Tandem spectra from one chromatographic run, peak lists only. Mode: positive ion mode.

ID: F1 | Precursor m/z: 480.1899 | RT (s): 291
203.0486:0.05
219.0918:1.00
263.0157:0.77
463.0948:0.23
//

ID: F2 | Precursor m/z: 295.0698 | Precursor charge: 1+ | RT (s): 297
111.0701:0.03
122.9364:0.06
139.0606:0.03
149.0312:0.17
160.1157:0.02
167.0137:0.06
193.0992:0.06
195.0821:0.03
205.8616:0.03
207.1537:0.04
211.0441:0.04
213.1287:0.06
216.9595:0.18
234.1891:0.03
235.1273:0.08
236.2942:0.03
253.2380:0.03
259.0965:0.09
263.1448:0.03
275.9747:0.09
277.1159:1.00
278.2570:0.03
//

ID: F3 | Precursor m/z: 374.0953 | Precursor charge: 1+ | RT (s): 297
138.8975:0.05
139.9223:0.04
140.8863:0.46
312.0736:0.03
313.0727:0.12
314.0579:1.00
342.0246:0.03
//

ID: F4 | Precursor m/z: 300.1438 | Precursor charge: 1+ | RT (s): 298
114.0948:0.10
154.1299:0.11
168.0992:0.16
177.1837:0.06
198.8311:0.10
200.1415:0.08
202.2277:0.13
203.1633:0.06
209.0292:0.06
212.2227:0.06
223.2760:0.07
224.7860:0.09
238.2205:0.23
241.2405:0.14
244.1812:0.22
255.9352:0.07
258.1089:0.07
259.1082:0.08
263.7334:0.06
272.3197:0.07
282.1820:1.00
283.2212:0.79
//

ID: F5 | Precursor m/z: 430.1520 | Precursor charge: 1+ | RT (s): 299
98.9839:1.00
152.0705:0.09
161.0273:0.09
164.1671:0.09
165.9362:0.09
184.1903:0.09
208.9535:0.29
229.9483:0.12
288.8579:0.15
328.8337:0.87
372.1313:0.08
372.1653:0.14
411.3206:0.11
412.3271:0.25
//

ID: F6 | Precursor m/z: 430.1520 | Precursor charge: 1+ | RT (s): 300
123.0145:0.12
185.2147:0.12
216.1315:0.11
283.1646:0.14
311.2662:0.12
316.1920:0.09
318.8667:0.45
320.8045:0.76
340.8348:0.14
342.0291:0.32
345.0431:0.25
367.1152:0.14
370.1539:0.12
371.1242:0.29
372.1418:0.24
385.4443:0.10
387.3058:0.15
393.3545:0.09
402.4003:0.17
411.3145:0.66
412.2628:1.00
413.1867:0.74
//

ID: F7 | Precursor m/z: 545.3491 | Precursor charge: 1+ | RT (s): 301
177.0341:0.12
195.1590:0.10
283.0399:0.09
327.0224:0.12
341.1265:0.19
357.0813:0.12
359.0074:0.16
380.7964:0.10
423.2932:0.24
447.0164:0.28
457.1278:0.10
471.2236:0.12
484.4367:0.11
485.1773:0.37
486.1149:0.11
487.1219:0.31
501.3104:0.13
509.4511:0.14
513.2623:0.41
526.3687:0.29
527.3241:1.00
528.2611:0.23
//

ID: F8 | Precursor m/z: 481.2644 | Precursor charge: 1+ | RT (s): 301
181.0261:0.04
189.0313:0.02
219.1741:0.57
245.0935:0.06
263.0980:0.11
369.0480:0.01
425.1118:0.11
464.1686:0.02
481.2646:1.00
//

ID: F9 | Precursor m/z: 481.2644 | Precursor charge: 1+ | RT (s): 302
203.1620:0.03
219.1577:0.22
220.1270:0.03
244.9759:0.02
263.0559:0.22
264.0383:0.04
396.1344:0.04
421.1348:0.05
423.0856:0.02
425.0718:1.00
426.0033:0.08
444.9366:0.05
463.2511:0.28
464.1841:0.25
472.3914:0.07
//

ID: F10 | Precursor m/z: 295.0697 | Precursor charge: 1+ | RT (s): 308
109.0418:0.07
134.9993:0.03
137.0704:0.03
139.0863:0.03
141.0144:0.11
151.0665:0.03
169.1172:0.23
171.2059:0.03
176.9129:0.06
189.0838:0.03
192.9590:0.06
203.9996:0.07
217.0044:0.38
219.1024:0.03
222.2205:0.09
237.1232:0.04
252.9115:0.07
258.9884:0.16
260.2123:0.18
265.2079:0.04
277.0946:1.00
278.0725:0.14
//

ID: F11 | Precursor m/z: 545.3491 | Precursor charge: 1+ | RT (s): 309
198.1762:0.21
245.2693:0.16
283.1583:0.19
357.3575:0.17
372.2142:0.15
385.2874:0.19
401.2944:0.16
413.1762:0.17
442.9514:0.13
447.0719:0.21
457.1018:0.16
471.2014:0.18
485.2281:0.60
487.2793:0.16
489.0669:0.14
495.2972:0.22
509.2693:0.18
513.3231:0.53
526.5874:0.17
527.4012:1.00
528.4088:0.29
537.0510:0.13
//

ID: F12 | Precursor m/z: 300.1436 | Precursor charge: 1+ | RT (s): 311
84.0352:0.02
90.0819:0.03
105.9837:0.10
114.1145:0.08
168.0889:0.13
170.9436:0.03
197.1210:0.03
212.1681:0.04
214.9717:0.05
237.9210:0.03
241.1324:0.15
241.9574:0.09
244.2490:0.26
249.2231:0.04
254.1461:0.18
258.1410:0.18
264.1509:0.04
268.2261:0.03
282.2176:0.77
283.1881:1.00
284.0099:0.11
286.2869:0.04
//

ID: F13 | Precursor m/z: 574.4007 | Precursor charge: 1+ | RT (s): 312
184.0732:1.00
273.8323:0.17
281.9025:0.18
373.3103:0.16
413.7781:0.33
493.7415:0.53
527.4575:0.17
533.0432:0.27
//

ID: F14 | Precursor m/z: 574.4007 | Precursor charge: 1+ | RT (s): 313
184.0974:0.07
361.2398:0.06
389.3044:0.06
445.6773:0.08
455.1354:0.07
473.1110:0.07
477.2615:0.10
489.1985:0.23
500.2319:0.09
507.7296:0.09
511.2116:0.19
513.6070:0.09
514.3900:0.10
515.4607:0.11
518.3010:0.10
539.0695:0.15
542.3245:0.15
555.4201:0.26
556.3336:1.00
557.2700:0.46
562.1634:0.35
565.4146:0.20
//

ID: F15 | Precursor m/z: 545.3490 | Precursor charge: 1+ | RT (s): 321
244.9789:0.32
249.2714:0.13
321.9281:0.21
343.2033:0.12
345.3712:0.12
357.0861:0.12
411.1540:0.16
415.6841:0.25
419.1294:0.90
433.4233:0.14
443.4901:0.12
460.2090:0.29
485.0512:0.35
487.3332:0.31
489.1885:0.20
508.6543:0.16
509.3496:0.19
513.3170:0.20
527.3018:1.00
528.4163:0.44
536.3195:0.46
536.9785:0.40
//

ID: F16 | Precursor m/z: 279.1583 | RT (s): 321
149.0231:1.00
//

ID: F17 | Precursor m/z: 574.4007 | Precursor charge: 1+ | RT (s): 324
95.0842:0.15
104.1068:0.25
117.0581:0.15
134.9701:0.14
147.1795:0.16
148.8986:0.14
160.1215:0.16
184.0732:1.00
191.9476:0.14
217.9484:0.15
346.8853:0.16
483.2745:0.17
493.7355:0.27
556.4447:0.18
//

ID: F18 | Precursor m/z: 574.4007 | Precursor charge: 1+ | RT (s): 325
282.0331:0.05
357.0595:0.05
444.3987:0.06
477.0928:0.10
486.3902:0.09
488.3470:0.13
489.1479:0.07
490.1132:0.05
499.3168:0.05
511.1819:0.15
515.0089:0.10
516.1914:0.12
530.4008:0.11
538.3997:0.09
539.2110:0.08
541.4000:0.08
542.1771:0.08
555.5652:0.26
556.3378:0.64
557.1659:1.00
565.0872:0.09
566.0136:0.08
//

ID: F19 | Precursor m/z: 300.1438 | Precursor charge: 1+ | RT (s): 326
74.1092:0.03
88.0691:0.12
135.0769:0.03
147.1460:0.04
166.2056:0.06
167.9444:0.05
202.1743:0.06
210.0607:0.14
213.1964:0.03
222.1515:0.03
223.1712:0.09
225.0409:0.04
240.1304:0.25
244.0417:0.33
253.1592:0.06
254.0858:0.15
265.2601:0.08
269.3342:0.03
272.2002:0.20
273.1756:0.08
282.2510:0.65
283.2196:1.00
//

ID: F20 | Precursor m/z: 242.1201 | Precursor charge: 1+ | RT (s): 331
83.0770:0.06
98.1216:0.04
107.1169:0.03
107.9283:0.03
123.0736:0.19
126.1256:0.07
150.1209:0.03
164.1548:0.04
167.9859:0.03
181.0916:0.06
182.0436:0.36
182.9710:0.07
184.0410:0.10
196.2510:0.07
197.0047:0.06
200.0150:0.05
207.1279:0.10
214.2082:0.12
220.1387:0.04
223.0631:0.13
224.2274:1.00
225.1786:0.32
//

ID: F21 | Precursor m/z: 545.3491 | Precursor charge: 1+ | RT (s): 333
171.1536:0.14
183.1650:0.09
245.0935:0.16
278.9872:0.10
415.1582:0.14
425.1049:0.15
434.8839:0.10
438.2427:0.16
441.5153:0.13
443.3814:0.10
459.4220:0.09
481.3268:0.09
483.4144:0.11
484.2860:0.12
485.0626:0.17
485.6756:0.14
487.2412:0.09
488.3005:0.12
509.4843:0.12
526.4682:0.27
527.4257:1.00
528.2167:0.13
//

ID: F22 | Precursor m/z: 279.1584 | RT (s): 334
149.0233:1.00
//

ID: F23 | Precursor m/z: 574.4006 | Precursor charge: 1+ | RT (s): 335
256.1420:0.11
327.1734:0.11
389.2580:0.13
454.3506:0.12
458.9877:0.10
475.9065:0.20
487.2377:0.33
488.9976:0.24
510.9388:0.37
514.3735:0.12
515.2329:0.10
516.8807:0.10
537.3425:0.10
538.3278:0.20
539.4012:0.12
541.4453:0.17
542.6371:0.18
546.2187:0.11
555.4751:0.61
556.5123:1.00
557.4052:0.68
565.1825:0.41
//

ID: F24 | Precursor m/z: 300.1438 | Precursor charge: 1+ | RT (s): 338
99.0517:0.13
168.1094:0.10
180.1508:0.16
189.1941:0.05
196.1813:0.07
198.1460:0.10
211.2115:0.06
212.0119:0.03
225.2835:0.04
240.1790:0.05
241.1244:0.20
254.1996:0.39
262.8880:0.10
265.2637:0.25
270.2394:0.10
282.1930:1.00
283.2458:0.99
//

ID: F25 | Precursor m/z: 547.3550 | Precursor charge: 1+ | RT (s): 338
133.0853:0.16
137.0666:0.09
216.2645:0.09
216.7711:0.12
234.9053:0.13
284.8694:1.00
306.8506:0.46
316.9097:0.09
334.4127:0.08
359.4361:0.09
386.8179:0.29
466.7793:0.18
503.7455:0.09
514.4054:0.09
//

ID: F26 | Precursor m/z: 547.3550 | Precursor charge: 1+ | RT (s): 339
284.7833:0.25
361.1521:0.10
387.1675:0.09
399.1727:0.07
411.0791:0.08
433.2804:0.07
435.1816:0.08
448.8889:0.29
459.2471:0.11
462.1469:0.16
463.0674:0.16
486.5911:0.10
487.2711:0.57
489.2217:0.10
493.4539:0.07
501.5158:0.12
503.6761:0.12
511.2824:0.10
515.3094:0.14
529.1580:1.00
530.2889:0.82
538.2469:0.28
//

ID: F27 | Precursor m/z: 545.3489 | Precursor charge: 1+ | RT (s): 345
163.0016:0.07
184.1335:0.07
195.0637:0.11
219.1150:0.08
279.1826:0.12
355.0348:0.24
377.1472:0.12
391.2999:0.09
397.2496:0.17
404.4934:0.22
415.1772:0.09
427.3581:0.11
433.3500:0.12
443.3174:0.06
445.2753:0.12
460.3253:0.09
469.2919:0.09
484.3712:0.07
485.0885:0.56
509.4024:0.23
527.2278:1.00
528.5129:0.08
//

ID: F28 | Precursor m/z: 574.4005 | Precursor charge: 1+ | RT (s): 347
237.0893:0.13
241.0297:0.19
277.0140:0.13
360.2115:0.15
431.1181:0.19
441.0430:0.13
451.3986:0.24
452.3628:0.17
458.2807:0.13
487.2867:0.20
488.3159:0.37
489.2021:0.20
511.1356:0.43
516.2669:0.22
524.7718:0.27
530.0272:0.14
531.2011:0.16
538.9918:0.25
555.3611:0.49
556.3475:1.00
557.2496:0.59
565.7168:0.40
//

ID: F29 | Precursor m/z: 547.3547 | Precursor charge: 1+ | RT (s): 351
263.1068:0.07
285.0034:0.12
329.2624:0.07
357.1684:0.08
411.2181:0.08
419.4750:0.07
448.9887:0.26
461.3116:0.09
473.3712:0.08
475.5785:0.14
485.2315:0.08
487.3042:0.50
488.3642:0.16
497.3221:0.06
504.4675:0.14
511.3717:0.27
512.2796:0.07
515.2198:0.13
528.4414:0.07
529.3850:0.96
530.2981:1.00
538.3723:0.94
//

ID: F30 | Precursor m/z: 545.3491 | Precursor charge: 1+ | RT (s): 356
185.1486:0.26
186.1660:0.11
253.1802:0.20
343.2745:0.09
359.2215:0.09
377.0051:0.16
391.3466:0.17
415.2508:0.08
458.9261:0.14
460.3769:0.14
471.2104:0.08
483.4238:0.07
485.1935:0.14
487.4176:0.22
498.1588:0.09
501.3248:0.11
507.1812:0.07
509.5456:0.11
524.3314:0.11
526.4231:1.00
527.3774:0.61
528.3981:0.25
//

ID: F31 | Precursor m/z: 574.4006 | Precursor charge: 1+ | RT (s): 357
157.0108:0.14
277.3238:0.16
419.6881:0.19
431.2826:0.15
444.2161:0.20
452.3917:0.58
453.5169:0.17
469.2801:0.17
473.3324:0.15
481.7406:0.21
487.2280:1.00
488.2068:0.69
489.8360:0.16
498.1285:0.21
516.2662:0.14
517.1703:0.21
542.2640:0.19
552.7845:0.24
555.3701:0.63
556.2598:0.43
557.2209:0.33
565.5151:0.68
//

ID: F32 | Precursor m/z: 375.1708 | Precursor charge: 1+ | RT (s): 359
263.0467:0.44
319.1091:1.00
375.1720:0.64
//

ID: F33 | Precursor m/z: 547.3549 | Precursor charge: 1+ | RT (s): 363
285.0370:0.06
371.2919:0.04
403.2254:0.04
431.7919:0.05
433.3199:0.06
448.9326:0.06
453.2906:0.09
473.2027:0.09
483.3809:0.09
486.2298:0.16
487.3314:0.53
488.2024:0.24
489.1616:0.06
511.5341:0.07
512.3178:0.04
513.2500:0.09
514.7372:0.06
515.3677:0.11
528.3907:0.10
529.3356:1.00
530.3732:0.71
538.3149:0.09
//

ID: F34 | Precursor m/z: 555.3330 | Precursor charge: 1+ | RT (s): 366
136.8344:0.49
174.8359:0.53
249.8021:0.46
276.7894:0.50
300.7564:0.47
385.1784:1.00
406.7392:0.47
438.2357:0.59
447.4068:0.57
474.0781:0.45
537.4365:0.96
//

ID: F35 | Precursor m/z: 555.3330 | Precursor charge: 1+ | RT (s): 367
313.2439:0.10
367.1718:0.05
371.1104:0.05
411.2362:0.07
425.1863:0.05
435.1704:0.05
439.2124:0.06
456.9061:0.13
458.2358:0.09
470.2274:0.07
471.1259:0.09
493.0018:0.16
495.1283:0.14
497.1687:0.12
511.4277:0.05
519.2938:0.10
523.2635:0.09
535.8889:0.06
537.2215:1.00
538.3146:0.28
546.7198:0.07
555.3269:0.58
//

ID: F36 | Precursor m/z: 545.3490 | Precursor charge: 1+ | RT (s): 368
184.1491:0.14
279.0361:0.21
297.0336:0.19
311.3028:0.12
313.2476:0.11
355.1710:0.20
357.2286:0.28
371.1491:0.10
431.1976:0.10
447.2487:0.13
457.1254:0.14
459.2546:0.27
460.0121:0.12
484.1233:0.77
485.1119:0.30
487.1631:0.27
501.3721:0.10
503.2038:0.11
509.3918:0.23
513.3383:0.22
527.2264:1.00
528.3044:0.15
//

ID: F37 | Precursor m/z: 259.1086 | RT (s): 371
203.0467:1.00
259.1104:0.59
//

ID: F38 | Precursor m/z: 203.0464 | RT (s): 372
93.0782:0.06
116.1024:0.17
118.9465:0.08
121.0951:0.12
143.1769:0.78
149.9658:0.11
157.1402:0.45
158.8803:0.16
161.0297:1.00
161.9870:0.41
180.0433:0.09
183.7869:0.20
185.0823:0.78
186.0318:0.04
193.1868:0.13
//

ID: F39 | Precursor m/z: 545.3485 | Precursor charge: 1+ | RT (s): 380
184.0392:0.74
185.0594:0.22
345.1196:0.02
355.2975:0.04
357.2715:0.03
371.3001:0.02
385.3163:0.03
397.3357:0.03
415.3094:0.02
429.3994:0.02
457.2949:0.03
460.4734:0.02
475.3130:0.02
485.2410:0.10
486.5835:0.05
487.3362:0.06
509.3783:0.05
526.4646:0.10
527.3669:1.00
528.3986:0.07
//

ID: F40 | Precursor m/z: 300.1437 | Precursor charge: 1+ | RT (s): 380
122.0544:0.08
128.1239:0.05
134.8895:0.08
139.9370:0.10
160.0154:0.05
168.9384:0.05
169.9766:0.15
177.0093:0.04
198.9198:0.05
204.0161:0.06
211.1086:0.09
240.0393:0.08
241.0114:0.08
251.1903:0.05
252.2184:0.07
254.1444:0.21
255.1898:0.08
257.2115:0.05
264.2079:0.29
272.1054:0.04
282.1319:0.42
283.1100:1.00
//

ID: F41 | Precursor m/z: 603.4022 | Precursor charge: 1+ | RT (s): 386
503.4656:0.02
518.2243:0.05
543.3408:0.05
545.2986:1.00
585.3574:0.13
586.4232:0.05
594.5251:0.15
//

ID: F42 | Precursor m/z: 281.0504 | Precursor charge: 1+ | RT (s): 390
109.1068:0.03
112.0845:0.05
122.8999:0.04
149.1089:0.10
151.0727:0.04
169.0639:0.05
177.0797:0.06
179.0744:0.03
189.1402:0.04
193.1885:0.05
197.0519:0.03
204.9085:0.05
206.0367:0.14
207.0164:0.29
217.0589:0.06
221.1228:0.06
239.1286:0.04
245.1244:0.23
246.2625:0.11
249.2240:0.08
263.2077:1.00
264.2505:0.15
//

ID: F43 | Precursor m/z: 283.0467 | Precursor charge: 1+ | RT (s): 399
81.0146:0.08
97.0517:0.11
127.1051:0.08
132.9317:0.13
135.0215:0.10
139.1387:0.20
151.0912:0.06
155.1839:0.06
173.1018:0.07
177.0137:0.14
194.9652:0.22
209.0778:0.05
213.2475:0.05
223.2412:0.18
237.2987:0.20
239.1595:0.13
241.1111:0.07
246.8734:0.07
265.0794:1.00
265.9164:0.25
267.0393:0.28
268.9620:0.16
//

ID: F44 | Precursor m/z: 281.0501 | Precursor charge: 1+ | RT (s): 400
83.1155:0.08
109.0537:0.05
122.9464:0.14
127.8876:0.10
136.9586:0.05
155.0641:0.07
161.1214:0.16
169.1271:0.07
187.1162:0.20
205.1954:0.17
206.0754:0.14
207.0719:0.30
221.1926:0.19
222.1623:0.07
235.0396:0.22
239.9410:0.08
245.2675:0.49
246.1912:0.13
263.1950:1.00
264.0490:0.43
264.9380:0.16
267.0285:0.48
//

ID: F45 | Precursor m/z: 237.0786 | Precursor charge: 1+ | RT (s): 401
83.0936:0.03
104.0776:0.49
105.1244:0.02
109.0528:0.09
119.0412:0.04
123.1037:0.05
159.1578:0.08
162.0109:0.07
165.1665:0.04
169.1880:0.04
170.9630:0.08
172.2188:0.03
177.1314:0.11
177.9651:0.09
179.1790:0.03
181.1841:0.09
191.1326:0.14
201.2540:0.09
209.0954:0.07
209.9348:0.05
219.1315:1.00
220.0035:0.19
//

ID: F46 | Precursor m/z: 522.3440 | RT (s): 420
184.0110:0.14
185.0180:0.06
186.1279:0.05
461.1711:0.36
502.4052:0.03
503.4748:0.03
504.3284:1.00
//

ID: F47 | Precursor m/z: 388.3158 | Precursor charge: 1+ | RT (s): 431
121.1230:0.03
149.0535:0.04
173.1877:0.03
204.1346:0.03
209.0593:0.03
254.2621:0.09
255.1495:0.05
256.2234:0.04
269.2592:0.05
272.1938:0.03
290.2435:0.05
311.3293:0.03
328.2544:0.06
329.3137:0.03
330.2381:0.10
347.3014:0.04
352.3389:0.04
353.1995:0.07
361.6617:0.04
369.7677:0.05
370.3931:0.44
371.2588:1.00
//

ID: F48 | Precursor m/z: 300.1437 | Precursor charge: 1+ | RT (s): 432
97.0972:0.06
99.0186:0.07
100.0392:0.05
110.9745:0.09
122.8646:0.16
124.0427:0.13
127.9456:0.10
148.0641:0.13
148.9994:0.19
168.1105:0.04
175.9513:0.06
200.1350:0.09
237.0143:0.06
239.9359:0.33
245.1832:0.12
253.8115:0.07
258.0024:0.27
264.1602:0.11
268.2182:0.08
282.1289:0.62
283.1295:1.00
283.8599:0.05
//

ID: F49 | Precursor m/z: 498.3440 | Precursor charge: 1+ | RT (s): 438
184.0536:0.85
185.0571:0.38
186.0377:0.26
478.3583:0.05
479.3638:0.24
480.3475:1.00
//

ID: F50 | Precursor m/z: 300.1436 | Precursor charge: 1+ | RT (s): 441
137.0446:0.46
137.9907:0.10
142.0601:0.11
168.1953:0.16
170.9429:0.22
185.0702:0.26
186.1312:0.18
199.1063:0.09
236.1900:0.13
240.2337:0.16
241.1115:0.14
244.0679:0.19
252.1833:0.32
253.1292:0.14
254.1331:0.54
256.1592:0.08
264.3038:0.25
266.2753:0.16
268.2214:0.25
282.3479:1.00
283.1456:0.51
284.0898:0.09
//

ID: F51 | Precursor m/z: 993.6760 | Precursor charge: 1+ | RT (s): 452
478.2439:0.13
479.2638:0.19
480.2577:0.10
496.2902:0.72
497.2542:1.00
498.2350:0.57
510.2715:0.04
511.2810:0.07
512.2928:0.04
599.3300:0.15
600.3406:0.27
601.3341:0.23
//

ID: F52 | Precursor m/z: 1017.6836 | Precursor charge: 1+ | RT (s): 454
104.1067:0.15
124.9996:0.03
184.0731:1.00
478.3292:0.04
496.3394:0.24
522.3551:0.06
//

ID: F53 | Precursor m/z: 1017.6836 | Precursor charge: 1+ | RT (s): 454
478.3289:0.15
496.2884:0.99
497.0088:0.02
504.3227:0.12
510.3284:0.08
522.3055:1.00
536.3519:0.07
625.4046:0.35
679.3328:0.07
958.6991:0.02
//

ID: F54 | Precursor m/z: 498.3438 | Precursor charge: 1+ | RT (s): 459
104.0434:0.06
105.0716:0.03
184.0368:0.24
185.0298:0.11
186.0229:0.05
478.3268:0.05
479.3152:0.33
480.3148:1.00
//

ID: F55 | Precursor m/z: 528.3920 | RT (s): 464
184.0391:0.31
510.3980:0.46
511.3852:1.00
//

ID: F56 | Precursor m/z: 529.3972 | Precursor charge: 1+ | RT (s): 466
104.1067:0.42
105.1100:0.08
184.0731:1.00
185.0768:0.23
347.3364:0.03
512.3914:0.11
//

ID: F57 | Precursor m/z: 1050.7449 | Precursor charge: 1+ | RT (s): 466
104.1068:0.57
124.9998:0.03
184.0733:1.00
258.1102:0.03
504.3454:0.09
511.3889:0.09
522.3557:0.52
529.3992:0.53
//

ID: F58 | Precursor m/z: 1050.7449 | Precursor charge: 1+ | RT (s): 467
504.2618:0.17
511.2950:0.17
522.2626:1.00
523.2613:0.03
528.5339:0.04
529.3151:0.97
536.3536:0.06
543.3607:0.06
625.3409:0.27
632.4343:0.27
//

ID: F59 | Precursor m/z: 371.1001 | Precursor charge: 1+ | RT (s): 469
149.0448:0.06
266.9987:0.57
268.9782:0.04
281.0509:0.10
285.0096:1.00
299.0616:0.07
339.0375:0.04
355.0697:0.89
//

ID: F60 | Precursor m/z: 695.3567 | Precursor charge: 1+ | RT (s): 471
165.0103:0.24
184.0263:0.98
253.1522:0.20
392.2340:0.38
397.2793:0.44
403.1245:0.28
408.1030:0.20
449.3980:0.34
457.3628:0.73
506.3513:0.47
537.1855:0.27
547.6991:0.21
552.3516:0.29
565.0032:0.68
577.6168:0.84
591.3224:0.35
633.4983:0.71
637.4506:0.82
639.4175:0.28
677.2886:0.66
678.4676:1.00
681.2750:0.45
//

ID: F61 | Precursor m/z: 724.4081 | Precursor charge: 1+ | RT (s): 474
168.9897:0.08
220.1673:0.09
534.2866:0.10
569.4395:0.10
581.4360:0.08
611.3586:0.08
637.3370:0.59
638.3507:1.00
655.3630:0.13
656.2128:0.11
659.3280:0.17
660.3328:0.09
663.3765:0.18
675.5463:0.11
681.7025:0.10
690.5237:0.17
692.3618:0.11
697.3122:0.08
705.5287:0.09
706.7037:0.18
707.4918:0.52
713.6446:0.17
//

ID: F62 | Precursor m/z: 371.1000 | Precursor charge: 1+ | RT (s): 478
91.0568:0.02
149.0447:0.07
266.9988:0.57
268.9787:0.04
281.0510:0.11
285.0096:1.00
299.0621:0.07
339.0375:0.03
355.0698:0.90
//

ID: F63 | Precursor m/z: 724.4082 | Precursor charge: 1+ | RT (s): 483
183.9805:0.36
311.1993:0.24
379.9296:0.19
464.2176:0.15
482.4807:0.22
517.6883:0.15
520.3160:0.16
544.1625:0.14
565.2748:0.18
570.3943:0.14
574.3013:0.31
621.2487:0.20
636.2856:0.28
638.3516:0.18
639.3478:0.46
675.3218:0.75
678.5594:0.16
689.5591:0.41
690.5993:0.27
706.3945:0.91
707.3210:1.00
718.5753:0.27
//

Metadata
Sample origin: Homo sapiens
Acquired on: LTQ Velos ETD
Study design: Plasma lipidomics (LC-MS/MS) of people in a rare undiagnosed disease network, their relatives and a reference population without known metabolic disease. The design supports comparing patient and family samples against reference individuals, with blanks and NIST plasma QCs monitoring data quality.
Material: blood plasma
Method: LC-MS/MS lipidomics positive mode
Clinical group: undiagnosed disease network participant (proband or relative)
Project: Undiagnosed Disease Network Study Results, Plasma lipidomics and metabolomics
